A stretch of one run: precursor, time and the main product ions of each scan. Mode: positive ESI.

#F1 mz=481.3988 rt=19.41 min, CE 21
s (> 50 %): 363.7896 422.8402. m (10–50 %): 381.8000 318.7924 283.1754 440.8487. w (≤ 10 %): 158.9641 133.0858 113.0504 423.8465 181.2222 410.7535 221.0025.

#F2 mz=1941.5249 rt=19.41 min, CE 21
s (> 50 %): 1358.0388 1790.7554 220.3478 436.0420 1329.0659 186.2653 158.4791 865.8460 440.5732 1827.6638 552.8025 154.8868.

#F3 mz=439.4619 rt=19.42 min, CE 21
s (> 50 %): 184.8722 91.9831 397.9749 308.2753 235.7992.

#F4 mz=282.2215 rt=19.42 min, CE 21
s (> 50 %): 282.2219. m (10–50 %): 203.0858. w (≤ 10 %): 158.9377 73.9211 221.9716 73.9611 262.1249 218.9864 109.9508 192.9860.

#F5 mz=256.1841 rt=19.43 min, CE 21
s (> 50 %): 256.1840. w (≤ 10 %): 194.0092 125.1072 88.0757.

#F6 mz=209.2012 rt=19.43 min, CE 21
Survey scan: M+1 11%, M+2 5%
s (> 50 %): 209.2011. w (≤ 10 %): 149.0232 167.0339.

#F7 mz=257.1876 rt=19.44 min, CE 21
s (> 50 %): 257.1875. w (≤ 10 %): 195.0128 196.0050 58.0323 110.0938 71.0640 172.1075 192.9107.

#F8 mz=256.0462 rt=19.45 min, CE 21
s (> 50 %): 256.0461 194.0093. m (10–50 %): 125.1073. w (≤ 10 %): 157.0798.

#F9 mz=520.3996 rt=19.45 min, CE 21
s (> 50 %): 341.7646 106.8718 440.8317 55.9854 67.0660.

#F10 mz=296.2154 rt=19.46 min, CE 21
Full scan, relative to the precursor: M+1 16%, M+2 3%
s (> 50 %): 296.2155. m (10–50 %): 207.1856 125.1073. w (≤ 10 %): 90.0372 90.9765.

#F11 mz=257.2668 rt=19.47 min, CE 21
s (> 50 %): 257.2668. w (≤ 10 %): 195.0128 63.9432 191.9413.

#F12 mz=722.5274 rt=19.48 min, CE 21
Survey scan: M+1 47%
s (> 50 %): 722.5262. m (10–50 %): 663.4531 607.3906 551.3276. w (≤ 10 %): 495.2646 256.1490 410.2361 605.9376 330.7761 674.3151.

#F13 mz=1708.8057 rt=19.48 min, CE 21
s (> 50 %): 160.4989 1471.3057 1412.9556 394.6088 155.8424 311.7123 168.8319.

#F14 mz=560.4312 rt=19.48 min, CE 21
s (> 50 %): 170.1535 550.8201 238.9086 143.8992 373.4092 417.1765 314.9766 143.0106 332.0097 91.9502 359.0045.

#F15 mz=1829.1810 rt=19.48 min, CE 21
s (> 50 %): 1510.9073 581.4108 235.0368 188.5498 150.1614 201.7747 190.2097 167.9316.

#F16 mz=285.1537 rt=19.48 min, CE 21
s (> 50 %): 285.1541 243.1069 159.0131 201.0601. m (10–50 %): 116.9662 241.0915. w (≤ 10 %): 185.1904 59.8941.

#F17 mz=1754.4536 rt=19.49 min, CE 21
s (> 50 %): 1724.1018 771.2193 686.4838 326.3810 556.0353 392.5666 276.0691 169.6845.

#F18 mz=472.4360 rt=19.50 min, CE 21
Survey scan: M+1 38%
s (> 50 %): 102.1278. m (10–50 %): 384.8004 186.0535 454.2660 83.0750 143.1795.

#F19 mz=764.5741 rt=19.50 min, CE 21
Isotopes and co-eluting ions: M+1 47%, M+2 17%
s (> 50 %): 102.1276. m (10–50 %): 764.5739. w (≤ 10 %): 663.4563.

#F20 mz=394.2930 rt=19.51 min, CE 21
s (> 50 %): 209.1171 394.2960 150.0265. m (10–50 %): 246.1145 187.1399 102.9715.

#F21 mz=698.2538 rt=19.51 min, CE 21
s (> 50 %): 698.2570 203.0852. m (10–50 %): 221.0845 369.1234 570.1349 564.5898 614.8475 281.0542 239.0948 225.0436 683.3624 438.4433 206.1432 579.1268.

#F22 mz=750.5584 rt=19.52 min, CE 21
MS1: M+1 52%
s (> 50 %): 88.1121 750.5583. w (≤ 10 %): 663.4535 607.3890.

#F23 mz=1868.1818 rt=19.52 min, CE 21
s (> 50 %): 1648.5094 180.4748 955.8892 322.0762 255.3904 348.0948.

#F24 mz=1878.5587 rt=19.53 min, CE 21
s (> 50 %): 1432.0884 1777.8103 1654.3140 616.2047 159.7727 305.0256 736.0751 1110.6356 681.3915 174.0120 288.0170.

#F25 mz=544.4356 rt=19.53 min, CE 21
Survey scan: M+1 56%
s (> 50 %): 227.0826 64.9775 151.9917 504.5799 167.9945 391.6960 180.9564.

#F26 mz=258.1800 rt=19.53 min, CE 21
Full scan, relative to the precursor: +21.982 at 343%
s (> 50 %): 258.1789. m (10–50 %): 196.0041. w (≤ 10 %): 195.1824 158.9710 103.0411.

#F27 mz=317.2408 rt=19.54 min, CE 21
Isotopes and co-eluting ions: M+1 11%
s (> 50 %): 102.1277. w (≤ 10 %): 65.9950 50.9114 207.8867.

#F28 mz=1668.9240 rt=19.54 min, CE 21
s (> 50 %): 279.3338 819.9240 499.1213 480.8774 346.6720 168.5899 175.7895 186.8265.

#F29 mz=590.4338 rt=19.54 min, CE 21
s (> 50 %): 102.1276. m (10–50 %): 590.4313 487.3683 450.4832 116.9766 311.6923 125.1266.

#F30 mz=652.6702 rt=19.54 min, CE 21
s (> 50 %): 88.1121. m (10–50 %): 652.6718. w (≤ 10 %): 503.4104 161.8769 403.4675 273.3121 355.9815 229.0925 453.9961 171.9848 469.0407 241.9091 437.9194 485.2435.

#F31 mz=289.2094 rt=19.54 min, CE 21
s (> 50 %): 88.1121. m (10–50 %): 58.9241 73.0498 57.0770 197.0252 73.0086.

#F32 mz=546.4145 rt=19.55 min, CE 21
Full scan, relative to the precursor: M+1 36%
s (> 50 %): 203.0857 156.1381. m (10–50 %): 80.0891.

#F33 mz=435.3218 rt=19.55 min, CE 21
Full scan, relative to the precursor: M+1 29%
s (> 50 %): 435.3234. m (10–50 %): 55.0720 339.3017 104.1119.

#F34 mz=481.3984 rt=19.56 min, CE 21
s (> 50 %): 363.7897 422.8392. m (10–50 %): 381.8006 318.7925 283.1756. w (≤ 10 %): 133.0862 440.8501 291.8044 423.8488 319.7998 398.8253 210.1621 456.8896.

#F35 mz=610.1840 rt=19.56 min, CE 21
s (> 50 %): 610.1835 355.0703. m (10–50 %): 74.0965 221.0846 537.5331 149.0449 281.0522 239.0953 297.8241. w (≤ 10 %): 291.3170 265.9237 539.0205 134.9603 160.0908.

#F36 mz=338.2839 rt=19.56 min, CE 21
s (> 50 %): 338.2861 256.2634. m (10–50 %): 321.3157. w (≤ 10 %): 303.3036 83.0854.

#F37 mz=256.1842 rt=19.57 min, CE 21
s (> 50 %): 256.1841. w (≤ 10 %): 194.0093 125.1072.

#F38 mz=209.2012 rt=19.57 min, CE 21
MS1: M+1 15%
s (> 50 %): 209.2010. w (≤ 10 %): 149.0233 167.0336.

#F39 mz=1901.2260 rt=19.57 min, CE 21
s (> 50 %): 202.0898 382.8709 1325.0138 245.9854 1742.7462 306.9883 503.8374 380.1749 216.8359 242.0059 811.0770.

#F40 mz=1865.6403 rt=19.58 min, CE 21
s (> 50 %): 1561.9395 985.7877 1681.3820 521.4852 673.8088 530.0546 154.0301 161.3190 308.5090 156.8625 183.3928.

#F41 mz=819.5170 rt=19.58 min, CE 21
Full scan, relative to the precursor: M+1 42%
s (> 50 %): 156.1748 274.8823 274.7039 356.1483 386.3549 344.2056. m (10–50 %): 630.9919.

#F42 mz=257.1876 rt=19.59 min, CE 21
s (> 50 %): 257.1875. w (≤ 10 %): 195.0128 159.0770 140.0269 191.8435 126.1104.

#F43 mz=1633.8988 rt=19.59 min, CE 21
s (> 50 %): 258.2338.

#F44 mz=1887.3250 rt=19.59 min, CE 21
s (> 50 %): 431.6966 628.6178 346.5757 314.4360.

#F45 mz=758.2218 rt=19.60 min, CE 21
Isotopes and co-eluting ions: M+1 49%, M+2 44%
s (> 50 %): 758.2216. m (10–50 %): 299.0620 429.0885 281.0508 359.0282 355.0697 415.0357 503.1075. w (≤ 10 %): 341.0185 239.0952 221.0844 149.0450 225.0423 370.2800.

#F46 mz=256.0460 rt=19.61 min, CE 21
s (> 50 %): 256.0461 194.0092. w (≤ 10 %): 125.1074.

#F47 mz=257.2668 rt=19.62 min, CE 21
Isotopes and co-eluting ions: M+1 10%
s (> 50 %): 257.2668. w (≤ 10 %): 195.0123 196.0056 98.0529 215.0750 117.9209 115.9563 173.0289 101.0826 125.9985.

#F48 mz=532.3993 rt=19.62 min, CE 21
s (> 50 %): 142.1227. m (10–50 %): 107.0468 156.0305 295.9610 468.3213 365.3935.

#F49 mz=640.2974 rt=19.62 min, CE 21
s (> 50 %): 102.1276. m (10–50 %): 344.7128 515.0760 147.9783.

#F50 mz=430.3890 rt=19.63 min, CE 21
s (> 50 %): 158.9640. m (10–50 %): 60.0808 430.3893. w (≤ 10 %): 64.9773 87.8833 389.7316 134.0901 256.7680 63.9392 308.9395 56.9839.

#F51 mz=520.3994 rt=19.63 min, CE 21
s (> 50 %): 313.3133 260.1360 216.8071 114.1290.

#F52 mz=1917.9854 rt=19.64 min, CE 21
s (> 50 %): 1353.0999 153.6932 186.4114 209.2611 383.0242 309.9276 180.3520 421.4939.

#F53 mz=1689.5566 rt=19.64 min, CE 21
s (> 50 %): 280.7382 200.4906 157.3190 237.1614 469.4741 428.2176 219.6913.

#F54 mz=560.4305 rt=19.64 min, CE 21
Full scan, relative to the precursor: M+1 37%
s (> 50 %): 170.1540 158.9639. m (10–50 %): 282.0171 115.1457 68.0608 202.1938.

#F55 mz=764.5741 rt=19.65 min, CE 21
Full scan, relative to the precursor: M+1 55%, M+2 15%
s (> 50 %): 102.1277. m (10–50 %): 764.5742. w (≤ 10 %): 663.4537.

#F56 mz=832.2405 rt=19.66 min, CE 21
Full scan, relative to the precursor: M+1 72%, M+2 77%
s (> 50 %): 832.2392 355.0697. m (10–50 %): 299.0616 170.1899. w (≤ 10 %): 415.0356 221.0848 281.0520 359.0302 238.8192 341.0175 149.0450 429.0882 500.2807 136.8223.

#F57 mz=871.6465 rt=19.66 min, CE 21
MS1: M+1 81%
s (> 50 %): 209.2012. m (10–50 %): 871.6475 801.4481 832.7846 717.8390 315.6953 410.1243 140.1093 192.1241.

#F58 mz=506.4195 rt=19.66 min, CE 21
s (> 50 %): 381.0258 163.1624 501.5911 501.5451 55.9552 144.0626.

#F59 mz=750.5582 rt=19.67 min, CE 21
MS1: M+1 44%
s (> 50 %): 88.1120 750.5582. w (≤ 10 %): 607.3912.

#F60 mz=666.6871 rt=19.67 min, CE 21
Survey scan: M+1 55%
s (> 50 %): 102.1276. m (10–50 %): 666.6902 565.5638. w (≤ 10 %): 610.3998 619.5421 554.3384 597.8588 466.0524 139.9174 340.8373 230.8529 158.9650.

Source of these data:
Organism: Homo sapiens; human cytomegalovirus
MS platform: Thermo Orbitrap Exploris 240
Study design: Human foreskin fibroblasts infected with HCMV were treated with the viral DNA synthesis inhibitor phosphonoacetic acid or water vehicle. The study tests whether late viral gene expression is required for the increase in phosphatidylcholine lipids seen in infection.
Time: 72 hours post infection
Material: cultured primary fibroblast cells
Strain: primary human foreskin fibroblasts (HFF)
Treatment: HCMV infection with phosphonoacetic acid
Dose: 100 ug/mL
Method: positive mode, reversed phase C18
Project: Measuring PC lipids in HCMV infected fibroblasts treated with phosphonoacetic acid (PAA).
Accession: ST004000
